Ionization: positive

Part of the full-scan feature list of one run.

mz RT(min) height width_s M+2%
145.930 2.60 1.6e1 3 -
102.088 2.60 1.4e1 9 -
322.080 2.60 7.1e0 3 -
145.964 2.60 6.8e0 4 -
131.935 2.60 6.1e0 4 -
745.368 2.60 1.3e1 5 -
222.084 2.61 5.1e0 4 -
111.021 2.62 1.9e1 9 -
201.010 2.62 1.5e1 3 -
111.986 2.62 1.0e1 3 -
143.969 2.62 8.3e0 4 -
308.096 2.64 2.2e1 4 -
149.964 2.65 6.1e0 3 -
111.024 2.66 1.9e1 3 -
157.136 2.66 1.0e1 5 -
132.112 2.66 9.1e0 4 -
117.936 2.66 7.1e0 4 -
155.005 2.66 4.0e1 14 -
203.145 2.66 3.9e1 2 -
100.515 2.66 6.1e0 5 -
171.072 2.67 1.4e1 3 -
236.949 2.67 4.1e0 4 -
123.052 2.69 8.1e0 3 -
449.239 2.69 5.1e0 5 -
116.075 2.71 5.1e0 3 -
128.955 2.71 3.2e1 4 -
111.982 2.71 1.1e1 4 -
158.086 2.72 9.1e0 4 -
117.960 2.72 5.1e0 3 -
286.169 2.72 5.1e0 3 -
145.936 2.73 7.1e0 4 -
111.020 2.74 2.1e1 6 -
112.518 2.76 4.1e0 5 -
422.158 2.78 1.3e1 3 -
114.974 2.78 1.1e1 4 -
159.033 2.79 2.2e1 7 -
186.967 2.80 2.3e1 7 -
112.013 2.80 9.1e0 6 -
322.080 2.80 5.1e0 6 -
117.935 2.81 5.1e0 9 -
112.018 2.82 1.0e1 6 -
111.986 2.82 1.0e1 7 -
139.977 2.83 1.2e1 5 -
111.517 2.83 4.1e0 4 -
143.964 2.84 1.1e1 6 -
112.970 2.84 6.1e0 6 -
100.508 2.85 9.1e0 4 -
132.107 2.86 1.3e1 4 -
599.198 2.88 5.1e0 4 -
142.961 2.89 8.2e0 9 -
360.218 2.91 1.2e1 3 -
116.070 2.91 7.1e0 9 -
128.955 2.92 3.1e1 8 -
102.093 2.92 2.6e1 22 -
112.961 2.92 1.1e1 3 -
229.162 2.93 1.2e1 4 -
236.943 2.93 6.1e0 4 -
135.103 2.93 2.9e1 2 -
100.513 2.93 8.8e0 12 -
186.962 2.94 2.6e1 6 -
115.968 2.94 1.0e1 4 -
470.137 2.95 5.1e0 5 -
155.007 2.98 3.0e1 6 -
114.971 2.98 1.1e1 4 -
229.146 2.98 9.1e0 5 -
112.019 2.99 1.2e1 11 -
110.020 2.99 8.1e0 4 -
126.963 3.01 5.1e0 4 -
130.969 3.02 4.2e1 30 -
185.990 3.02 1.5e1 6 -
169.983 3.02 1.1e1 5 -
139.028 3.02 5.1e0 5 -
261.135 3.04 4.1e1 2 -
158.002 3.04 1.4e1 5 -
156.964 3.04 5.1e0 6 -
111.986 3.04 1.2e1 13 -
182.988 3.07 1.4e1 4 -
107.072 3.08 6.1e0 9 -
391.274 3.08 5.1e0 4 -
254.090 3.09 9.1e0 4 -
153.133 3.09 5.1e0 4 -
253.126 3.09 3.4e1 3 -
201.010 3.09 1.8e1 10 -
186.962 3.10 2.5e1 3 -
331.194 3.10 7.1e0 3 -
229.160 3.12 4.1e1 6 -
159.974 3.13 7.1e0 5 -
115.967 3.14 1.2e1 9 -
155.005 3.15 4.4e1 12 -
438.161 3.16 7.1e0 4 -
130.005 3.16 5.1e0 7 -
111.022 3.17 2.7e1 26 -
700.161 3.17 2.1e1 5 -
139.967 3.17 8.6e0 5 -
114.977 3.17 8.6e0 12 -
100.511 3.18 1.1e1 8 -
159.966 3.19 7.1e0 4 -
100.505 3.19 6.1e0 4 -
146.061 3.20 3.1e1 3 -
223.110 3.20 2.0e1 5 -
190.083 3.20 1.5e1 4 -
158.083 3.20 4.1e0 2 -
593.194 3.20 3.2e1 3 -
249.084 3.22 3.3e1 3 -
165.053 3.22 1.0e1 3 -
107.068 3.22 8.8e0 3 -
353.090 3.23 3.8e1 2 -
185.993 3.24 1.5e1 4 -
139.031 3.24 1.1e1 5 -
115.964 3.26 1.3e1 11 -
107.074 3.26 6.5e0 3 -
743.201 3.26 5.1e0 4 -
169.978 3.27 1.0e1 6 -
139.975 3.27 9.1e0 5 -
126.968 3.27 4.1e0 3 -
130.971 3.28 3.4e1 7 -
111.986 3.30 1.4e1 3 -
128.954 3.32 3.9e1 18 -
110.019 3.32 1.2e1 6 -
205.099 3.32 7.1e0 5 -
195.071 3.32 7.1e0 5 -
727.208 3.34 7.1e0 4 -
102.017 3.34 4.1e0 6 -
130.973 3.35 2.7e1 3 -
112.017 3.35 1.2e1 6 -
143.977 3.35 5.1e0 5 -
661.098 3.37 5.1e0 5 -
130.970 3.38 3.3e1 5 -
186.962 3.38 2.4e1 8 -
171.149 3.38 5.1e0 5 -
275.898 3.40 5.1e0 5 -
159.967 3.41 8.1e0 8 -
391.147 3.41 4.1e0 5 -
171.992 3.42 7.3e0 3 -
339.109 3.43 1.1e1 3 -
438.031 3.43 7.1e0 2 -
130.011 3.43 6.4e0 3 -
111.978 3.44 8.5e0 3 -
275.898 3.44 5.1e0 5 -
156.967 3.44 5.1e0 5 -
112.019 3.45 1.4e1 5 -
143.964 3.46 8.1e0 5 -
201.013 3.47 1.8e1 6 -
197.079 3.47 1.5e1 4 -
110.017 3.47 1.3e1 3 -
111.524 3.48 4.1e0 4 -
100.510 3.49 1.0e1 11 -
115.971 3.50 1.5e1 6 -
139.021 3.50 4.9e0 6 -
142.964 3.51 1.2e1 4 -
111.976 3.52 1.2e1 4 -
263.146 3.54 1.1e1 2 -
177.058 3.55 9.5e0 3 -
111.021 3.56 3.0e1 31 -
335.043 3.56 1.4e1 2 -
377.182 3.56 1.1e1 4 -
139.963 3.57 6.6e0 5 -
437.180 3.59 1.8e1 8 -
112.963 3.59 8.1e0 4 -
344.232 3.59 3.3e1 4 -
328.206 3.60 1.0e1 4 -
114.972 3.61 1.2e1 4 -
427.168 3.61 9.1e0 3 -
155.004 3.62 3.7e1 13 -
186.968 3.62 3.1e1 4 -
111.985 3.62 1.4e1 4 -
145.933 3.62 1.2e1 6 -
115.964 3.63 9.1e0 3 -
149.956 3.63 6.1e0 5 -
128.954 3.64 4.2e1 13 -
158.002 3.64 1.5e1 4 -
100.511 3.64 9.1e0 6 -
458.124 3.64 4.1e0 4 -
449.117 3.65 2.6e1 4 -
142.965 3.65 1.1e1 3 -
467.122 3.66 3.6e1 4 -
727.200 3.67 2.0e1 3 -
468.135 3.68 7.9e0 5 -
100.506 3.69 1.0e1 4 -
147.049 3.70 3.6e1 3 -
263.140 3.70 1.7e1 3 -
457.094 3.70 8.8e0 5 -
128.036 3.70 6.1e0 5 -
453.243 3.70 4.4e0 5 -
547.149 3.71 6.1e0 6 -
437.215 3.72 2.7e1 4 -
743.194 3.72 2.2e1 2 -
186.961 3.72 2.1e1 8 -
111.523 3.72 5.9e0 6 -
143.962 3.74 1.2e1 2 -
693.086 3.75 5.1e0 4 -
408.184 3.76 4.1e1 3 -
130.970 3.76 3.8e1 38 -
128.953 3.76 3.2e1 10 -
420.262 3.76 1.9e1 4 -
155.004 3.77 3.4e1 7 -
169.995 3.77 1.0e1 7 -
744.204 3.78 8.1e0 4 -
436.173 3.80 8.1e0 6 -
607.597 3.81 3.5e1 3 -
